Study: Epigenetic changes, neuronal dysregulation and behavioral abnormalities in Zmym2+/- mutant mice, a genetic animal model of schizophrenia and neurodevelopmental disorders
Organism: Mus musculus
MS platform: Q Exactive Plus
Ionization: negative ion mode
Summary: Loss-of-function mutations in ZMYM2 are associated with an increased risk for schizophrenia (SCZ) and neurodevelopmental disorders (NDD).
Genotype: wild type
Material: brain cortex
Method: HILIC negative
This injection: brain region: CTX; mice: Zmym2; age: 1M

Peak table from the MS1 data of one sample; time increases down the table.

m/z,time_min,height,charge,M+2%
122.976,5.52,3.5e5,-,-
76.970,5.52,1.3e6,-,-
145.098,5.53,6.2e5,-,-
254.961,5.53,1.6e5,-,-
123.992,5.54,4.4e5,-,-
99.009,5.55,3.3e5,-,-
76.970,5.55,1.3e6,-,-
78.966,5.55,6.9e5,-,-
142.999,5.55,6.1e5,-,-
129.019,5.55,1.6e5,-,-
146.966,5.56,9.7e5,-,-
124.999,5.56,3.7e5,-,-
73.030,5.56,2.7e5,1,-
97.988,5.56,1.8e5,-,-
142.999,5.58,6.4e5,-,-
123.992,5.58,4.2e5,-,-
122.976,5.58,3.7e5,-,-
146.966,5.59,9.0e5,-,-
129.019,5.59,1.5e5,-,-
76.970,5.61,1.4e6,-,-
94.981,5.61,1.0e6,-,-
78.966,5.62,4.7e5,-,-
124.999,5.64,3.7e5,-,-
97.988,5.64,1.7e5,-,-
146.966,5.64,9.4e5,-,-
142.999,5.64,6.9e5,-,-
130.087,5.65,2.3e5,-,-
99.009,5.66,3.0e5,-,-
122.976,5.67,3.7e5,-,-
124.007,5.67,1.3e5,-,-
98.972,5.67,1.2e6,-,-
142.999,5.67,5.9e5,-,-
123.992,5.67,4.3e5,-,-
99.009,5.67,3.2e5,-,-
97.988,5.67,1.8e5,-,-
129.019,5.67,1.5e5,-,-
124.007,5.68,1.2e5,-,-
123.992,5.70,4.0e5,-,-
78.966,5.70,3.1e5,-,-
146.966,5.71,9.0e5,-,-
142.999,5.71,5.9e5,-,-
124.999,5.71,3.7e5,-,-
289.116,5.71,2.4e5,1,-
97.988,5.71,1.8e5,-,-
258.039,5.71,1.4e5,1,-
112.052,5.72,4.4e5,-,-
130.087,5.72,2.2e5,-,-
76.970,5.73,1.5e6,-,-
94.981,5.73,1.2e6,-,-
108.996,5.73,3.4e5,-,-
279.567,5.74,1.5e5,2,-
89.024,5.75,1.3e6,-,-
76.970,5.75,1.4e6,-,-
142.999,5.76,6.1e5,-,-
420.068,5.76,1.6e5,-,-
123.992,5.77,3.9e5,-,-
73.030,5.77,2.4e5,-,-
176.043,5.77,2.2e5,-,-
177.040,5.77,1.5e5,-,-
155.947,5.77,5.9e5,-,-
124.999,5.77,3.5e5,-,-
130.087,5.78,2.1e5,-,-
129.019,5.79,1.5e5,-,-
73.030,5.79,2.5e5,-,-
418.068,5.81,2.5e5,-,-
73.030,5.81,2.6e5,-,-
419.064,5.82,9.4e5,-,-
98.972,5.83,5.3e5,-,-
437.075,5.83,3.9e5,1,5
123.992,5.83,3.9e5,-,-
306.077,5.83,3.6e5,1,5
122.976,5.83,4.1e5,-,-
467.036,5.83,1.9e5,-,-
445.054,5.84,1.4e6,1,-
96.976,5.84,4.5e5,-,-
76.970,5.84,1.4e6,-,-
142.999,5.86,5.2e5,-,-
122.976,5.86,3.7e5,-,-
73.030,5.86,2.6e5,-,-
129.019,5.86,1.5e5,-,-
76.970,5.87,1.4e6,-,-
97.988,5.87,1.6e5,-,-
167.997,5.87,1.4e5,-,-
142.999,5.88,5.2e5,-,-
124.999,5.88,3.2e5,-,-
390.255,5.88,1.4e5,-,-
73.030,5.89,2.8e5,-,-
142.999,5.90,4.9e5,-,-
122.976,5.91,4.0e5,-,-
123.991,5.91,3.6e5,-,-
124.999,5.91,3.1e5,-,-
120.013,5.91,2.2e5,-,-
239.017,5.91,2.0e5,1,9
186.974,5.91,4.4e5,-,-
129.019,5.91,1.6e5,-,-
89.024,5.92,1.3e6,-,-
98.972,5.92,3.7e5,-,-
123.992,5.92,3.6e5,-,-
168.963,5.93,2.1e5,-,-
122.976,5.94,4.0e5,1,-
130.087,5.94,2.3e5,-,-
142.999,5.95,4.8e5,-,-
98.972,5.95,3.3e5,-,-
73.030,5.95,2.4e5,-,-
97.988,5.95,1.6e5,-,-
361.151,5.95,1.4e5,1,-
146.966,5.95,8.1e5,-,-
129.019,5.97,1.4e5,-,-
99.009,5.98,3.2e5,-,-
124.999,5.98,2.9e5,-,-
76.970,5.98,1.4e6,-,-
122.976,5.99,4.6e5,1,-
73.030,5.99,2.6e5,-,-
124.999,5.99,3.0e5,-,-
96.976,6.00,3.4e5,-,-
78.959,6.00,5.9e5,-,-
108.996,6.01,2.9e5,-,-
94.981,6.01,1.2e6,-,-
96.976,6.02,3.3e5,-,-
112.052,6.03,3.9e5,-,-
142.999,6.03,6.6e5,-,-
122.976,6.03,4.9e5,-,-
99.009,6.03,4.1e5,-,-
124.999,6.03,3.3e5,-,-
242.080,6.03,8.4e5,1,-
129.019,6.03,1.7e5,-,-
97.988,6.03,1.5e5,-,-
94.981,6.04,1.1e6,-,-
78.959,6.04,9.3e5,-,-
71.014,6.04,3.9e5,-,-
96.976,6.04,2.9e5,-,-
73.030,6.05,2.6e5,-,-
112.052,6.06,4.3e5,-,-
76.970,6.06,1.3e6,-,-
122.985,6.06,2.2e5,-,-
407.282,6.07,4.4e5,-,-
129.019,6.07,1.8e5,-,-
173.958,6.08,7.9e5,-,-
122.976,6.08,4.3e5,-,-
122.985,6.09,1.9e5,-,-
97.988,6.09,1.4e5,-,-
71.014,6.09,4.5e5,-,-
73.030,6.09,2.8e5,-,-
130.087,6.09,2.2e5,-,-
89.024,6.10,1.3e6,-,-
98.972,6.10,2.0e5,-,-
76.970,6.11,1.4e6,-,-
122.985,6.11,1.6e5,-,-
98.972,6.13,2.1e5,-,-
123.992,6.14,3.2e5,-,-
73.030,6.14,2.6e5,-,-
97.988,6.14,1.4e5,-,-
98.972,6.16,2.1e5,-,-
78.966,6.16,1.4e5,-,-
76.970,6.17,1.5e6,-,-
123.992,6.17,3.1e5,-,-
97.988,6.17,1.5e5,-,-
142.999,6.18,4.4e5,-,-
124.999,6.18,2.8e5,-,-
193.054,6.18,1.3e5,-,-
122.976,6.18,4.6e5,-,-
96.976,6.18,2.8e5,-,-
129.019,6.18,1.5e5,-,-
433.297,6.19,4.8e5,-,-
99.009,6.19,3.2e5,-,-
449.292,6.19,1.4e5,-,-
142.999,6.20,4.6e5,-,-
73.030,6.20,2.7e5,-,-
118.993,6.21,2.9e5,-,-
173.958,6.21,8.2e5,-,-
292.892,6.21,3.1e5,-,-
122.976,6.22,4.5e5,-,-
96.976,6.22,2.8e5,-,-
233.924,6.22,1.9e5,-,-
160.912,6.22,1.8e5,-,-
234.922,6.22,1.2e5,-,-
89.024,6.23,1.2e6,-,-
76.970,6.23,1.5e6,-,-
155.947,6.23,7.0e5,-,-
94.981,6.24,1.3e6,-,-
142.999,6.24,4.1e5,-,-
73.030,6.24,2.6e5,-,-
124.999,6.24,2.5e5,-,-
98.972,6.25,1.7e5,-,-
122.976,6.26,4.3e5,-,-
97.988,6.26,1.4e5,-,-
141.017,6.27,1.4e6,-,-
158.912,6.27,1.7e5,-,-
130.087,6.27,2.2e5,-,-
96.976,6.28,2.7e5,-,-
73.030,6.28,2.6e5,-,-
97.988,6.29,1.3e5,-,-
124.999,6.29,2.6e5,-,-
146.966,6.30,6.1e5,-,-
122.976,6.31,4.5e5,-,-
156.944,6.31,4.5e5,-,-
174.962,6.31,1.3e5,-,-
232.925,6.31,1.3e6,-,-
135.030,6.31,3.2e5,-,-
123.992,6.31,3.0e5,-,-
